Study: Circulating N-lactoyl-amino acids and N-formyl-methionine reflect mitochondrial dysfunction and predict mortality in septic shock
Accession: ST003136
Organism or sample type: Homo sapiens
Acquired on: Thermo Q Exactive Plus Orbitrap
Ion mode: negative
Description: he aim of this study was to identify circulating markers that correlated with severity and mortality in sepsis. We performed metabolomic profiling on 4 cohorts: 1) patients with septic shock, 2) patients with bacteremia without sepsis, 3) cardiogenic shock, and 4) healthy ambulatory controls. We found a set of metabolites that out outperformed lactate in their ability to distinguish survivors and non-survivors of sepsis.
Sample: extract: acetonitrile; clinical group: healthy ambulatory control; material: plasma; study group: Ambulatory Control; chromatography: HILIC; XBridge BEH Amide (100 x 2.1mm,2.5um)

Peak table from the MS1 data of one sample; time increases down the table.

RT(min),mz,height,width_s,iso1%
1.61,507.273,3.6e5,4,-
1.61,861.550,3.5e5,4,45
1.61,155.108,3.4e5,6,-
1.61,857.519,3.2e5,4,-
1.61,173.118,3.1e5,7,-
1.61,391.177,3.0e5,12,-
1.61,205.051,2.7e5,5,-
1.61,407.171,2.4e5,18,-
1.61,733.551,2.4e5,6,-
1.61,833.518,2.1e5,4,-
1.61,189.096,2.0e5,4,-
1.61,199.134,1.8e5,4,-
1.61,311.223,1.8e5,5,-
1.61,233.067,1.5e5,4,-
1.61,234.077,1.4e5,4,-
1.61,327.218,1.4e5,5,-
1.61,281.139,1.3e5,4,-
1.61,395.171,1.2e5,4,-
1.61,787.597,1.2e5,7,-
1.61,199.098,1.1e5,6,-
1.61,411.203,1.1e5,5,-
1.61,166.088,1.0e5,5,-
1.61,229.181,9.9e4,12,-
1.61,265.075,9.8e4,13,-
1.61,204.067,9.8e4,4,-
1.61,201.113,9.7e4,7,-
1.61,253.108,9.3e4,12,-
1.61,193.087,8.1e4,13,-
1.61,127.051,7.4e4,5,-
1.61,169.087,7.0e4,13,-
1.61,489.359,6.9e4,6,-
1.61,203.071,6.8e4,8,-
1.61,111.009,6.2e4,24,-
1.61,219.077,6.1e4,5,-
1.61,82.954,6.0e4,5,-
1.61,205.087,5.8e4,5,-
1.61,153.056,4.1e4,31,-
1.61,180.067,3.7e4,8,-
1.63,761.581,5.2e5,7,42
1.63,151.051,3.9e5,6,-
1.63,498.290,2.5e5,4,35
1.63,189.056,2.3e5,6,-
1.63,127.015,9.2e4,9,-
1.63,385.239,8.3e4,5,-
1.63,134.061,6.5e4,6,-
1.65,211.059,3.1e5,6,-
1.65,85.030,2.6e5,15,-
1.65,263.129,1.8e5,6,-
1.65,207.066,1.1e5,7,-
1.65,222.114,8.7e4,6,-
1.65,158.871,7.5e4,6,-
1.65,328.232,4.6e4,5,-
1.65,85.066,3.9e4,12,-
1.67,177.040,7.9e5,11,7
1.67,538.352,2.4e5,5,-
1.67,181.087,1.7e5,21,-
1.67,464.315,1.6e5,6,-
1.67,819.553,9.2e4,5,-
1.67,217.988,7.0e4,13,-
1.67,608.393,6.8e4,7,-
1.67,223.798,6.8e4,5,-
1.67,281.101,6.3e4,6,-
1.67,178.051,6.1e4,17,-
1.67,221.800,5.6e4,5,-
1.67,152.072,4.0e4,5,-
1.67,110.036,2.9e4,7,-
1.69,626.346,7.1e5,5,37
1.69,585.354,3.5e5,5,26
1.69,584.357,3.0e5,5,-
1.69,481.281,2.1e5,6,-
1.69,113.036,2.0e5,12,-
1.69,508.341,1.9e5,5,-
1.69,389.124,1.9e5,14,-
1.69,197.082,1.8e5,12,-
1.69,652.420,1.7e5,5,-
1.69,397.223,1.3e5,4,-
1.69,628.361,1.3e5,4,-
1.69,129.072,1.3e5,11,-
1.69,609.331,1.2e5,4,-
1.69,297.125,1.2e5,5,-
1.69,253.135,1.0e5,6,-
1.69,142.095,9.9e4,6,-
1.69,419.208,8.8e4,4,-
1.69,213.186,5.8e4,6,-
1.69,163.025,3.8e4,7,-
1.69,263.023,3.8e4,12,-
1.69,110.976,3.4e4,7,-
1.69,223.098,3.4e4,17,-
1.71,568.362,6.2e5,6,24
1.71,381.156,5.9e5,5,-
1.71,604.362,5.3e5,6,37
1.71,85.005,5.2e5,19,-
1.71,585.331,3.3e5,5,30
1.71,436.284,2.8e5,5,-
1.71,583.338,1.8e5,5,-
1.71,462.299,1.3e5,5,-
1.71,506.324,1.3e5,8,-
1.71,447.203,1.0e5,6,-
1.71,487.328,1.0e5,6,-
1.71,650.404,9.8e4,5,-
